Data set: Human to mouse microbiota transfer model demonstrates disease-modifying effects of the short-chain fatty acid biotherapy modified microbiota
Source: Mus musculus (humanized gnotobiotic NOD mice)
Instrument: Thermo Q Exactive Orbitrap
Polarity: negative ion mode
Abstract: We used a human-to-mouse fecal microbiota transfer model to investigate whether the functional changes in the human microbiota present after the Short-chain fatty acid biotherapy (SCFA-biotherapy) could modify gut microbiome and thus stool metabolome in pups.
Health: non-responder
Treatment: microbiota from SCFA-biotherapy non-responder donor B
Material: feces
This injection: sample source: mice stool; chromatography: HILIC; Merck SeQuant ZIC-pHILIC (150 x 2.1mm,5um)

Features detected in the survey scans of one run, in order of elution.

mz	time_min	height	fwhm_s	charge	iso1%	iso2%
381.130	9.43	2.7e5	26	-	-	-
160.061	9.44	1.9e6	37	-	-	-
223.109	9.44	7.9e5	17	-	-	-
213.052	9.44	6.0e5	20	-	-	-
131.035	9.44	4.0e5	33	-	-	-
307.082	9.46	2.6e6	16	-	-	-
167.035	9.46	7.7e5	20	-	-	-
240.028	9.46	6.4e5	14	-	-	-
181.034	9.46	5.4e5	4	-	-	-
201.051	9.46	3.7e5	22	-	-	-
436.110	9.46	3.4e5	12	-	-	-
181.072	9.46	2.8e5	15	-	-	-
536.231	9.46	2.7e5	16	-	-	-
288.081	9.46	2.7e5	26	-	-	-
308.082	9.48	7.9e5	24	-	-	-
225.040	9.48	7.3e5	14	-	-	-
313.092	9.48	3.4e5	36	-	-	-
530.257	9.48	3.4e5	15	-	-	-
350.109	9.48	2.6e5	14	-	-	-
159.030	9.49	1.8e6	19	-	-	-
126.020	9.49	1.7e6	17	-	-	-
273.062	9.49	1.5e6	30	-	-	-
403.172	9.49	1.4e6	46	-	-	-
267.047	9.49	9.1e5	17	-	-	-
386.109	9.49	7.3e5	13	1	28	-
171.066	9.49	4.8e5	118	-	-	-
331.150	9.49	4.3e5	17	-	-	-
371.097	9.49	4.0e5	28	-	-	-
204.051	9.51	1.6e6	24	-	-	-
135.045	9.51	1.4e6	30	-	-	-
176.056	9.51	1.1e6	25	-	-	-
163.040	9.51	9.5e5	17	-	-	-
275.071	9.51	5.0e5	17	-	-	-
290.097	9.51	4.1e5	15	-	-	-
301.140	9.51	2.6e5	27	-	-	-
242.025	9.51	2.6e5	12	-	-	-
246.098	9.52	1.1e6	45	-	-	-
368.099	9.52	2.9e5	15	-	-	-
203.032	9.54	6.3e5	12	-	-	-
186.041	9.54	4.3e5	28	-	-	-
358.114	9.54	3.5e5	43	-	-	-
357.251	9.54	3.2e5	36	-	-	-
112.051	9.54	3.1e5	15	-	-	-
164.058	9.55	2.5e6	14	-	-	-
183.066	9.55	2.1e6	16	-	-	-
181.037	9.55	4.8e5	5	-	-	-
246.061	9.55	4.2e5	17	-	-	-
805.349	9.55	3.6e5	22	-	-	-
407.112	9.55	2.9e5	25	-	-	-
189.077	9.55	2.9e5	31	-	-	-
470.189	9.55	2.8e5	15	-	-	-
119.050	9.55	2.8e5	20	-	-	-
270.110	9.57	1.0e6	35	-	-	-
144.103	9.57	7.4e5	16	-	-	-
307.130	9.57	6.8e5	19	-	-	-
222.992	9.57	6.3e5	15	-	-	-
198.023	9.57	5.1e5	14	-	-	-
291.072	9.57	4.5e5	24	-	-	-
471.113	9.57	3.4e5	17	-	-	-
293.033	9.57	2.9e5	17	-	-	-
279.134	9.57	2.7e5	12	-	-	-
363.109	9.57	2.7e5	12	-	-	-
306.097	9.57	2.7e5	27	-	-	-
203.104	9.58	1.8e6	32	-	-	-
323.137	9.58	1.4e6	31	-	-	-
187.025	9.58	8.7e5	14	-	-	-
199.072	9.58	8.3e5	16	-	-	-
241.083	9.58	6.6e5	37	-	-	-
123.045	9.58	5.6e5	20	-	-	-
392.146	9.58	4.7e5	20	-	-	-
229.098	9.58	3.0e5	15	-	-	-
539.139	9.58	2.8e5	16	-	-	-
336.130	9.58	2.8e5	33	-	-	-
278.070	9.60	9.8e5	30	-	-	-
164.048	9.60	7.7e5	12	2	27	-
356.147	9.60	6.1e5	40	-	-	-
329.103	9.61	2.5e6	15	1	21	-
274.141	9.61	6.7e5	72	-	-	-
357.120	9.61	4.1e5	16	-	-	-
479.287	9.61	3.3e5	15	-	-	-
351.156	9.61	3.2e5	32	-	-	-
190.072	9.63	1.6e6	40	-	-	-
162.023	9.63	5.7e5	21	-	-	-
273.088	9.63	4.8e5	13	-	-	-
276.051	9.63	3.3e5	24	-	-	-
180.981	9.63	3.2e5	25	-	-	-
195.569	9.63	3.1e5	29	-	-	-
251.023	9.63	2.6e5	25	-	-	-
175.025	9.64	1.3e6	17	-	-	-
100.004	9.64	2.7e5	10	-	-	-
133.051	9.66	1.4e6	34	-	-	-
188.056	9.66	8.2e5	61	-	-	-
236.056	9.66	5.0e5	20	-	-	-
206.103	9.66	2.8e5	26	-	-	-
210.088	9.66	2.8e5	17	-	-	-
177.040	9.67	8.5e5	19	-	-	-
206.013	9.67	5.4e5	20	-	-	-
198.088	9.67	4.7e5	27	-	-	-
261.098	9.67	4.4e5	39	-	-	-
191.020	9.67	4.0e5	15	-	-	-
325.140	9.67	3.2e5	23	-	-	-
331.163	9.67	3.0e5	15	-	-	-
231.124	9.69	2.2e6	56	1	13	-
342.167	9.69	5.2e5	54	-	-	-
412.055	9.69	4.1e5	14	-	-	-
385.256	9.69	3.5e5	24	-	-	-
414.139	9.69	2.7e5	26	-	-	-
245.093	9.70	1.6e6	16	-	-	-
191.002	9.70	7.3e5	15	-	-	-
110.958	9.70	3.5e5	12	-	-	-
311.125	9.70	3.4e5	20	-	-	-
154.051	9.72	1.8e6	22	-	-	-
245.067	9.72	1.5e6	44	-	-	-
291.109	9.72	5.1e5	41	-	-	-
335.146	9.72	5.0e5	23	-	-	-
477.129	9.72	3.3e5	14	-	-	-
568.138	9.73	1.8e6	39	-	-	-
220.036	9.73	5.4e5	17	-	-	-
375.119	9.73	4.5e5	15	-	-	-
271.130	9.73	3.5e5	42	-	-	-
352.104	9.73	3.2e5	25	-	-	-
207.013	9.73	3.1e5	7	-	-	-
237.099	9.73	3.0e5	27	-	-	-
283.566	9.75	1.1e6	30	-	-	-
176.986	9.75	1.0e6	12	-	-	-
342.077	9.75	3.7e5	18	-	-	-
115.058	9.75	2.6e5	16	-	-	-
216.087	9.76	1.6e6	52	-	-	-
317.103	9.76	1.3e6	22	1	24	-
258.051	9.76	9.5e5	15	-	-	-
229.108	9.76	9.1e5	19	-	-	-
333.098	9.76	6.7e5	17	-	-	-
659.333	9.76	6.1e5	16	1	44	-
349.023	9.76	4.0e5	18	-	-	-
244.082	9.78	1.8e6	56	-	-	-
533.257	9.78	6.7e5	16	-	-	-
207.017	9.78	4.7e5	8	-	-	-
193.017	9.78	4.1e5	32	-	-	-
207.030	9.78	3.9e5	14	-	-	-
506.242	9.78	3.0e5	17	-	-	-
116.035	9.78	3.0e5	23	-	-	-
395.098	9.78	2.6e5	14	-	-	-
451.066	9.79	1.9e6	16	1	23	-
569.141	9.79	3.7e5	34	-	-	-
1012.493	9.79	3.4e5	19	-	-	-
162.077	9.79	2.6e5	11	-	-	-
143.035	9.81	1.1e6	35	-	-	-
220.064	9.81	6.3e5	24	-	-	-
315.120	9.81	5.8e5	50	-	-	-
253.083	9.81	5.0e5	25	-	-	-
408.177	9.81	4.2e5	33	-	-	-
298.092	9.81	3.5e5	26	-	-	-
347.145	9.81	2.7e5	20	-	-	-
252.087	9.81	2.7e5	27	-	-	-
200.056	9.82	1.7e6	45	-	-	-
223.061	9.82	6.7e5	15	-	-	-
246.045	9.82	5.2e5	23	-	-	-
223.082	9.82	4.1e5	43	-	-	-
146.046	9.82	3.3e5	40	-	-	-
336.827	9.82	2.6e5	12	-	-	-
220.082	9.84	1.6e6	31	-	-	-
361.113	9.84	1.2e6	23	-	-	-
505.743	9.84	7.6e5	15	-	-	-
324.023	9.84	4.6e5	18	-	-	-
176.013	9.84	4.1e5	18	-	-	-
415.087	9.84	3.9e5	19	-	-	-
348.093	9.84	3.1e5	18	-	-	-
327.072	9.85	1.8e6	16	-	-	-
306.057	9.85	1.0e6	13	-	-	-
216.034	9.85	9.0e5	17	-	-	-
438.157	9.85	6.5e5	34	-	-	-
279.039	9.85	5.9e5	13	-	-	-
282.029	9.85	4.3e5	19	-	-	-
327.044	9.85	3.8e5	14	-	-	-
183.102	9.85	3.5e5	85	-	-	-
487.305	9.85	3.0e5	66	-	-	-
240.088	9.87	1.5e6	33	-	-	-
251.103	9.87	1.2e6	23	-	-	-
181.018	9.87	4.5e5	15	-	-	-
569.111	9.87	3.8e5	19	-	-	-
469.076	9.87	3.7e5	13	-	-	-
186.970	9.87	3.4e5	28	-	-	-
185.106	9.87	3.3e5	35	-	-	-
233.012	9.87	3.0e5	16	-	-	-
281.035	9.87	2.9e5	10	-	-	-
792.347	9.87	2.7e5	24	-	-	-
214.045	9.88	1.3e6	20	-	-	-
303.157	9.88	9.0e5	15	-	-	-
149.045	9.88	3.6e5	31	-	-	-
408.140	9.88	3.2e5	8	-	-	-
265.044	9.90	8.9e5	15	-	-	-
241.072	9.90	6.3e5	36	-	-	-
284.054	9.90	4.5e5	14	-	-	-
244.065	9.90	3.8e5	15	-	-	-
294.098	9.90	3.1e5	16	-	-	-
194.046	9.90	2.9e5	28	-	-	-
259.118	9.91	1.6e6	22	-	-	-
147.045	9.91	1.1e6	15	-	-	-
158.046	9.91	8.5e5	35	-	-	-
493.098	9.91	5.7e5	28	-	-	-
